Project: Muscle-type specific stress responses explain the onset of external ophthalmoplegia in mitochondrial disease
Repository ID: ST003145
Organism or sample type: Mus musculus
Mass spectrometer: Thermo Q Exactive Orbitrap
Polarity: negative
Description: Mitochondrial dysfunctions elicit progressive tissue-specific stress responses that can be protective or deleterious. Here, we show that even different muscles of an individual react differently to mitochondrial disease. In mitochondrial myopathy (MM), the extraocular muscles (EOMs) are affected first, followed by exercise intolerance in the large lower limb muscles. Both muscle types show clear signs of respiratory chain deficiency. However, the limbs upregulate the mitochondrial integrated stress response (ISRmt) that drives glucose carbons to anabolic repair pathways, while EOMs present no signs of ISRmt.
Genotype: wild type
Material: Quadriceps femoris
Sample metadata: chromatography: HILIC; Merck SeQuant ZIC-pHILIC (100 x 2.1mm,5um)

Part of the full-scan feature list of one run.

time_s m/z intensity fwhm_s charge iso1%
3 60.988 2.6e6 7 - -
6 61.006 6.9e6 5 - -
7 61.006 4.5e6 10 - -
12 60.989 2.1e6 8 - -
13 75.009 3.2e5 50 - -
15 100.986 7.9e6 15 - -
15 227.202 2.4e5 13 - -
16 60.998 2.0e6 6 - -
19 256.236 3.9e5 49 - -
21 61.988 2.9e6 43 - -
21 143.108 4.0e5 67 - -
26 61.006 7.7e6 6 - -
27 60.981 7.9e6 8 - -
33 59.014 2.6e6 8 - -
35 60.999 1.3e6 6 - -
35 85.030 2.4e5 8 - -
37 59.014 2.7e6 8 - -
38 378.886 2.8e5 12 - -
39 61.006 7.9e6 6 - -
39 60.981 7.6e6 8 - -
41 60.989 1.6e6 10 - -
43 60.981 7.8e6 7 - -
43 61.006 7.5e6 7 - -
44 103.015 2.4e5 17 - -
46 227.202 2.6e5 5 - -
47 347.886 4.8e5 64 - -
49 60.942 9.0e5 40 - -
53 116.072 3.2e5 11 - -
58 101.061 3.3e5 37 - -
58 85.030 3.0e5 23 - -
60 59.014 2.8e6 19 - -
60 237.125 4.9e5 58 - -
66 256.236 3.4e5 8 - -
66 378.886 2.7e5 13 - -
69 61.005 4.0e6 5 - -
71 60.996 2.3e6 6 - -
75 60.010 5.6e5 10 - -
79 62.013 4.3e5 57 - -
81 116.072 3.4e5 23 - -
82 60.980 7.7e6 7 - -
82 356.904 5.0e5 30 - -
82 378.886 2.5e5 9 - -
83 56.996 4.0e6 6 - -
83 59.014 2.6e6 9 - -
83 60.010 5.0e5 12 - -
83 59.997 4.7e5 26 - -
84 60.998 2.1e6 8 - -
84 334.896 1.1e6 50 - -
85 135.971 3.3e5 26 - -
85 75.009 2.7e5 12 - -
87 121.030 3.5e5 21 - -
88 237.125 2.8e5 11 - -
88 367.882 2.5e5 17 - -
90 506.832 3.7e5 14 - -
94 61.006 8.6e6 7 - -
95 378.886 3.2e5 10 - -
96 189.943 2.5e5 10 - -
97 85.030 2.8e5 11 - -
98 80.965 3.1e5 13 - -
101 60.989 2.0e6 25 - -
101 400.868 1.1e6 62 - -
101 440.860 3.3e5 8 - -
101 91.040 3.2e5 21 - -
107 312.914 5.8e5 12 - -
108 60.980 7.6e6 18 - -
108 56.996 4.0e6 20 - -
108 339.200 3.1e6 15 1 25
108 311.296 2.7e6 9 - -
108 293.179 8.3e5 5 - -
109 297.280 3.1e6 14 - -
110 567.537 1.2e6 10 - -
110 402.269 9.2e5 7 - -
111 311.169 6.2e6 12 1 19
111 325.185 4.5e6 13 1 23
111 279.163 2.2e6 13 - -
111 337.331 1.5e6 13 - -
111 282.252 1.2e6 9 - -
111 256.127 1.1e6 13 - -
111 421.227 1.1e6 9 - -
111 418.318 1.1e6 26 - -
113 277.184 8.2e6 10 - -
113 539.504 6.4e6 12 1 49
113 255.344 5.1e6 6 1 21
113 255.127 4.7e6 13 - -
113 291.200 4.1e6 12 1 19
113 255.211 2.4e6 8 - -
113 614.547 1.7e6 10 - -
113 284.259 1.2e6 12 - -
113 641.574 1.0e6 12 - -
113 267.233 1.0e6 16 - -
113 70.818 6.7e5 10 - -
114 265.148 6.2e6 10 1 14
114 305.216 2.2e6 9 - -
114 283.277 1.7e6 9 - -
114 525.488 1.5e6 10 - -
114 325.275 1.3e6 12 - -
114 213.186 9.5e5 8 - -
114 60.942 8.1e5 33 - -
115 285.271 6.3e6 15 - -
115 281.249 5.1e6 12 - -
